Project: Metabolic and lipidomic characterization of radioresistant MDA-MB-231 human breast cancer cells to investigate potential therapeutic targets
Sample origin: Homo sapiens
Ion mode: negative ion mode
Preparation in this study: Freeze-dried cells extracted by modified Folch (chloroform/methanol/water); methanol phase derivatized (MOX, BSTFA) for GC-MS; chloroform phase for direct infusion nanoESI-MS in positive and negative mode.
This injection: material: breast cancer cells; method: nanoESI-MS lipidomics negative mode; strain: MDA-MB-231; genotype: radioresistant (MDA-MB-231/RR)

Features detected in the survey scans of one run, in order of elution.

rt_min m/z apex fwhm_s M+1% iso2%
1.23 550.1 4.1e3 4 - -
1.23 579.0 3.2e3 8 - -
1.23 1085.5 3.2e3 5 - -
1.23 617.4 2.9e3 1 59 -
1.23 718.6 6.2e3 3 - -
1.23 774.7 3.4e3 1 - -
1.23 766.8 3.2e3 1 - -
1.23 549.2 3.1e3 9 - -
1.23 611.7 5.6e3 6 - -
1.23 863.6 5.1e3 3 - -
1.23 537.8 4.1e3 2 - -
1.23 597.3 3.4e3 3 - -
1.23 599.1 2.7e3 9 - -
1.23 590.1 4.5e3 5 - -
1.23 615.3 4.3e3 7 - -
1.23 721.5 3.2e3 2 - -
1.23 597.8 3.2e3 1 - -
1.23 1061.5 2.9e3 28 - -
1.23 812.5 2.7e3 2 - -
1.24 592.2 4.5e3 5 - -
1.24 776.6 3.5e3 5 - -
1.24 591.0 3.5e3 8 - -
1.24 577.2 3.1e3 6 - -
1.24 638.9 3.0e3 6 - -
1.24 614.1 5.7e3 7 - -
1.24 1069.9 3.1e3 9 53 -
1.24 556.3 3.1e3 8 - -
1.24 1084.6 2.9e3 8 - -
1.24 1060.0 2.8e3 3 - -
1.24 775.3 2.8e3 1 - -
1.24 510.1 2.8e3 11 - -
1.24 1070.6 2.8e3 4 - -
1.24 835.7 5.6e3 1 41 -
1.24 819.5 4.9e3 8 - -
1.24 534.5 4.8e3 2 - -
1.24 581.8 4.2e3 4 - -
1.24 632.9 4.1e3 6 - -
1.24 533.0 3.0e3 9 - -
1.24 751.6 3.0e3 7 - -
1.24 693.7 3.0e3 1 - -
1.24 865.5 2.9e3 9 - -
1.24 633.4 2.8e3 3 - -
1.25 886.6 6.6e3 4 - -
1.25 558.6 5.8e3 3 - -
1.25 618.2 3.2e3 2 - -
1.25 613.7 3.2e3 1 - -
1.25 567.1 5.1e3 7 - -
1.25 774.4 3.9e3 3 - -
1.25 567.7 3.4e3 3 - -
1.25 1038.3 2.9e3 5 - -
1.25 1043.4 2.9e3 4 - -
1.25 716.6 2.8e3 3 - -
1.25 792.5 2.7e3 8 - -
1.25 748.6 6.5e3 6 - -
1.25 758.3 5.7e3 5 - -
1.25 593.4 3.8e3 3 - -
1.25 764.5 2.7e3 4 - -
1.25 613.0 4.9e3 4 - -
1.25 750.6 3.7e3 2 - -
1.25 722.5 3.4e3 10 - -
1.25 635.0 3.0e3 7 - -
1.25 844.5 2.7e3 6 - -
1.25 748.8 6.7e3 2 - -
1.25 583.3 5.9e3 4 - -
1.25 551.1 4.4e3 12 - -
1.25 863.8 3.9e3 3 - -
1.25 552.1 3.2e3 4 - -
1.25 642.0 3.1e3 5 - -
1.25 746.6 3.0e3 4 - -
1.25 1088.5 2.9e3 19 - -
1.25 767.6 2.8e3 3 - -
1.26 790.5 5.4e3 9 - -
1.26 861.7 4.4e3 3 - -
1.26 600.4 3.2e3 4 - -
1.26 721.6 3.1e3 8 - -
1.26 626.3 3.1e3 5 - -
1.26 1087.8 3.0e3 5 - -
1.26 1014.6 3.0e3 8 - -
1.26 1061.5 2.8e3 7 - -
1.26 600.5 2.7e3 1 - -
1.26 608.1 6.6e3 6 - -
1.26 612.3 5.6e3 5 - -
1.26 578.0 5.3e3 5 - -
1.26 630.9 4.9e3 6 - -
1.26 537.9 4.2e3 2 - -
1.26 831.7 3.7e3 7 - -
1.26 1040.7 3.6e3 5 85 -
1.26 510.2 2.7e3 5 - -
1.26 1069.2 3.0e3 9 - -
1.26 1063.8 3.0e3 4 - -
1.26 888.8 3.0e3 1 - -
1.26 745.7 2.8e3 1 - -
1.26 596.1 6.2e3 4 - -
1.26 537.8 5.0e3 8 - -
1.26 836.6 4.3e3 8 - -
1.26 759.2 4.8e3 6 - -
1.26 632.2 4.4e3 2 - -
1.26 591.8 4.1e3 5 - -
1.26 783.5 3.6e3 5 - -
1.26 598.4 3.4e3 5 - -
1.26 865.6 3.1e3 3 - -
1.26 693.5 2.8e3 4 - -
1.27 784.9 5.9e3 7 - -
1.27 558.0 4.4e3 7 - -
1.27 1038.7 3.7e3 7 - -
1.27 720.6 3.3e3 6 - -
1.27 1087.3 3.2e3 3 - -
1.27 1041.7 2.8e3 4 - -
1.27 607.0 6.7e3 7 - -
1.27 539.1 6.2e3 11 - -
1.27 592.2 5.3e3 6 - -
1.27 835.5 5.1e3 9 - -
1.27 580.7 4.1e3 14 - -
1.27 833.6 3.9e3 5 - -
1.27 1064.6 3.4e3 5 - -
1.27 746.6 3.1e3 7 - -
1.27 804.4 2.8e3 8 - -
1.27 556.7 5.0e3 1 - -
1.27 790.6 4.3e3 2 - -
1.27 1066.6 4.2e3 4 - -
1.27 888.6 3.8e3 3 58 -
1.27 810.3 4.2e3 10 - -
1.27 614.3 3.7e3 1 - -
1.27 630.7 3.6e3 2 - -
1.27 832.1 3.3e3 4 - -
1.28 718.6 6.6e3 5 - -
1.28 818.5 6.1e3 14 - -
1.28 1086.8 4.5e3 1 - -
1.28 766.6 3.8e3 1 - -
1.28 773.7 3.0e3 9 - -
1.28 534.6 5.5e3 4 - -
1.28 757.9 5.1e3 4 - -
1.28 567.1 5.1e3 8 - -
1.28 626.2 3.6e3 9 - -
1.28 597.3 3.4e3 10 - -
1.28 774.6 3.0e3 3 - -
1.28 510.7 3.1e3 4 - -
1.28 751.6 3.1e3 3 - -
1.28 820.5 2.9e3 10 - -
1.28 604.8 2.8e3 3 - -
1.28 534.2 2.8e3 1 - -
1.28 612.0 6.3e3 7 - -
1.28 809.2 6.1e3 13 - -
1.28 578.1 5.9e3 10 - -
1.28 718.6 5.3e3 1 - -
1.28 550.2 4.4e3 2 - -
1.28 640.1 3.6e3 9 - -
1.28 605.0 3.1e3 14 - -
1.28 1060.6 3.1e3 5 - -
1.28 550.7 3.0e3 11 - -
1.28 1042.7 2.9e3 3 - -
1.28 598.4 2.8e3 2 - -
1.28 838.5 2.7e3 4 - -
1.28 508.7 3.1e3 3 - -
1.28 888.8 2.9e3 1 - -
1.29 582.6 5.3e3 1 - -
1.29 835.6 4.8e3 8 - -
1.29 618.1 3.8e3 5 - -
1.29 512.1 3.3e3 4 - -
1.29 1037.7 3.3e3 9 - -
1.29 613.5 3.0e3 2 - -
1.29 804.2 3.0e3 2 - -
1.29 644.1 2.9e3 5 - -
1.29 777.5 2.9e3 9 - -
1.29 791.5 2.7e3 5 - -
1.29 633.0 4.2e3 4 - -
1.29 1066.0 3.6e3 2 - -
1.29 599.8 3.5e3 4 - -
1.29 772.6 3.1e3 3 - -
1.29 596.2 5.7e3 9 - -
1.29 539.4 4.2e3 1 - -
1.29 831.6 3.8e3 16 - -
1.29 766.6 3.6e3 6 - -
1.29 1041.2 3.5e3 3 - -
1.29 581.0 3.3e3 7 - -
1.29 749.6 3.3e3 5 - -
1.29 745.6 3.1e3 9 - -
1.29 551.9 2.9e3 6 - -
1.29 533.3 2.7e3 2 - -
1.29 719.7 4.7e3 6 - -
1.29 590.1 4.0e3 7 - -
1.29 560.4 4.0e3 2 - -
1.29 581.0 3.7e3 11 - -
1.29 833.3 3.6e3 6 - -
1.29 764.5 3.2e3 3 - -
1.29 569.2 2.8e3 7 - -
1.29 776.6 3.3e3 6 - -
1.29 596.8 3.3e3 5 - -
1.29 804.7 3.1e3 3 - -
1.29 642.1 3.1e3 6 - -
1.29 1059.5 3.0e3 6 - -
1.30 766.5 3.6e3 8 - -
1.30 634.1 2.9e3 11 - -
1.30 593.7 5.6e3 1 - -
1.30 863.6 5.1e3 13 - -
1.30 618.1 3.7e3 3 - -
1.30 550.2 3.4e3 2 - -
1.30 1039.0 3.0e3 5 - -
1.30 615.2 3.4e3 8 - -
1.30 1062.8 3.3e3 3 - -
1.30 594.9 5.0e3 5 - -
1.30 589.0 4.0e3 10 - -
1.30 1068.8 3.7e3 6 - -
1.30 1031.3 2.7e3 3 - -
1.31 511.1 4.8e3 13 - -
1.31 774.5 3.9e3 4 - -
1.31 1062.3 3.2e3 6 92 -
1.31 577.0 3.0e3 5 - -
1.31 635.0 2.9e3 6 - -
1.31 567.4 4.9e3 2 - -
1.31 614.1 4.7e3 8 - -
1.31 749.7 3.8e3 6 - -
1.31 1064.6 3.8e3 13 - -
1.31 1054.2 2.8e3 1 - -
1.31 576.1 4.4e3 11 - -
1.31 578.4 4.3e3 3 - -
1.31 1058.0 3.1e3 1 - -
1.31 510.8 2.8e3 2 - -
1.31 632.9 4.9e3 8 - -
1.31 806.2 4.6e3 7 - -
1.31 632.0 4.1e3 4 - -
1.31 1040.5 4.0e3 6 - -
1.31 640.4 3.3e3 3 - -
1.31 864.7 2.9e3 7 - -
1.31 722.9 2.6e3 2 71 -
1.31 610.8 6.4e3 5 - -
1.31 783.9 5.0e3 10 - -
1.31 606.4 4.9e3 4 - -
1.31 750.7 4.5e3 3 - -
1.31 552.1 3.9e3 11 - -
1.31 552.4 3.4e3 2 - -
1.31 641.9 3.0e3 7 - -
1.32 632.1 4.5e3 9 - -
1.32 1068.4 3.0e3 1 83 -
1.32 837.6 3.0e3 10 84 -
1.32 808.7 6.2e3 8 - -
1.32 559.4 5.7e3 2 - -
1.32 607.4 5.3e3 1 - -
1.32 567.1 4.7e3 6 - -
1.32 577.2 3.7e3 11 - -
1.32 775.4 3.6e3 2 - -
1.32 600.1 3.6e3 12 - -
1.32 1058.9 2.9e3 10 - -
1.32 748.6 5.9e3 1 - -
1.32 550.2 3.8e3 10 - -
1.32 750.5 3.7e3 5 - -
1.32 722.6 3.5e3 8 - -
1.32 534.1 3.2e3 3 - -
1.32 718.6 6.3e3 5 - -
1.32 805.6 5.5e3 3 - -
1.32 758.2 5.3e3 5 - -
1.32 834.5 3.9e3 3 - -
1.32 836.5 3.6e3 5 - -
1.32 1060.7 3.1e3 10 - -
1.32 832.2 2.8e3 2 - -
1.32 561.5 5.9e3 4 - -
1.32 580.2 4.8e3 9 - -
1.32 775.6 4.5e3 7 - -
1.32 615.5 3.9e3 2 - -
1.32 1062.8 3.3e3 1 - -
1.32 1087.1 2.9e3 1 94 -
1.33 538.4 4.9e3 6 - -
1.33 550.9 3.4e3 3 - -
1.33 558.5 6.2e3 12 - -
1.33 539.4 4.6e3 1 - -
1.33 540.1 3.3e3 6 - -
1.33 509.0 4.1e3 3 - -
1.33 568.5 3.7e3 2 - -
1.33 509.5 3.9e3 2 - -
1.33 744.6 3.8e3 8 - -
1.33 549.0 3.0e3 8 - -
1.33 560.5 5.0e3 4 - -
1.33 588.3 4.7e3 5 - -
1.33 511.1 4.4e3 7 54 -
1.33 550.2 3.8e3 3 - -
1.33 888.6 3.7e3 7 60 -
1.34 773.8 3.5e3 4 - -
1.34 1037.5 3.1e3 6 - -
1.34 774.6 3.0e3 4 - -
1.34 535.7 6.2e3 8 - -
1.34 1036.9 2.8e3 1 - -
1.34 582.2 4.9e3 4 - -
1.34 1040.8 3.8e3 3 71 -
1.34 810.5 3.8e3 9 - -
1.34 1042.4 3.2e3 6 - -
1.34 1063.7 2.9e3 9 - -
1.34 592.2 5.6e3 5 - -
1.34 818.6 5.0e3 2 84 -
1.34 615.4 4.4e3 4 - -
1.34 577.7 4.0e3 4 - -
1.34 775.5 3.7e3 4 72 -
1.34 540.1 3.7e3 5 50 -
1.34 626.2 3.4e3 5 - -
1.34 718.3 2.7e3 1 - -
1.34 658.2 2.7e3 9 - -
1.35 748.6 6.3e3 5 - -
1.35 578.2 6.0e3 7 55 -
1.35 557.2 4.9e3 4 - -
1.35 864.9 3.5e3 3 - -
1.35 612.0 6.6e3 5 - -
1.35 810.5 3.8e3 6 - -
1.35 533.1 3.3e3 7 - -
1.35 510.2 3.3e3 5 - -
1.35 1039.7 3.0e3 1 - -
1.35 791.4 2.8e3 10 - -
1.35 637.2 2.8e3 6 - -
1.35 816.4 2.8e3 5 - -
1.35 760.9 5.7e3 1 - -
1.35 630.8 4.1e3 7 - -
1.35 1066.9 3.9e3 21 - -
1.35 804.6 3.8e3 2 - -
1.35 776.6 3.6e3 7 - -
1.35 1038.3 3.2e3 12 89 -
1.35 641.0 3.2e3 9 - -
1.35 1013.8 3.0e3 2 - -
1.35 635.0 2.8e3 8 - -
1.35 606.6 5.9e3 7 - -
1.35 833.8 4.4e3 12 - -
1.35 861.6 3.6e3 5 - -
1.35 579.0 3.6e3 11 - -
1.35 633.2 3.3e3 6 - -
1.35 693.5 3.2e3 9 - -
1.35 792.6 3.0e3 1 - -
1.35 759.8 6.9e3 2 - -
1.35 559.2 6.7e3 4 - -
1.35 568.0 5.2e3 5 - -
1.35 719.6 4.6e3 3 - -
1.35 607.6 4.5e3 4 - -
1.35 1067.1 3.7e3 9 - -
1.35 618.0 3.1e3 8 - -
1.35 1037.7 2.7e3 6 - -
1.36 836.6 3.6e3 4 - -
1.36 1089.2 3.1e3 2 - -
1.36 749.7 3.0e3 2 - -
1.36 807.1 6.0e3 2 - -
1.36 808.9 5.8e3 5 - -
1.36 607.2 5.4e3 2 - -
1.36 1040.5 3.7e3 16 - -
1.36 556.3 3.4e3 3 - -
1.36 1063.2 3.2e3 4 - -
1.36 883.6 3.1e3 8 - -
1.36 624.2 2.7e3 7 - -
1.36 805.7 4.9e3 3 - -
1.36 606.4 4.8e3 3 - -
1.36 758.0 4.8e3 5 - -
1.36 591.3 3.6e3 2 - -
1.36 1039.1 2.9e3 4 - -
1.36 746.5 2.8e3 4 - -
1.36 862.7 2.6e3 1 - -
1.36 596.4 6.0e3 1 - -
1.36 538.7 5.4e3 18 - -
1.36 587.7 5.2e3 4 - -
1.36 567.3 4.6e3 3 - -
1.36 580.6 3.9e3 3 - -
1.36 533.8 2.9e3 7 - -
1.36 745.6 2.8e3 6 - -
1.36 1061.7 2.8e3 1 82 -
1.36 1065.3 3.2e3 6 - -
1.36 766.5 3.2e3 6 79 -
1.36 1041.5 2.8e3 6 - -
1.37 590.1 5.0e3 6 - -
1.37 606.0 3.4e3 5 - -
1.37 750.7 3.3e3 2 - -
1.37 1088.0 3.1e3 12 - -
1.37 758.9 3.0e3 1 - -
1.37 1030.2 2.8e3 6 - -
1.37 833.5 4.1e3 4 - -
1.37 819.6 3.8e3 9 66 -
1.37 508.4 3.7e3 1 - -
1.37 550.0 3.6e3 4 - -
1.37 693.6 3.2e3 7 - -
1.37 599.2 2.7e3 9 - -
1.37 552.1 4.1e3 9 - -
1.37 597.9 3.9e3 12 - -
1.37 831.5 3.8e3 10 - -
1.37 1040.4 3.7e3 6 - -
1.37 716.6 3.4e3 3 - -
1.37 761.7 5.1e3 3 54 -
1.37 784.1 4.8e3 20 - -
1.37 1067.0 4.5e3 9 - -
1.37 1065.3 3.1e3 9 - -
1.37 1086.5 2.7e3 2 - -
1.37 1042.3 2.7e3 2 - -
1.38 747.8 6.6e3 1 - -
1.38 759.5 4.8e3 1 - -
1.38 551.1 3.9e3 10 - -
1.38 600.1 3.4e3 7 - -
1.38 887.8 6.3e3 2 - -
1.38 809.6 4.6e3 16 - -
1.38 832.1 3.9e3 11 - -
1.38 581.4 3.0e3 5 - -
1.38 864.6 2.8e3 6 - -
1.38 1061.4 2.7e3 2 - -
1.38 595.2 6.1e3 10 - -
1.38 509.2 4.6e3 13 - -
1.38 1067.9 3.8e3 7 62 -
1.38 792.4 3.0e3 9 - -
1.38 744.6 2.8e3 3 - -
1.38 817.5 2.7e3 4 - -
1.38 749.6 5.0e3 2 76 -
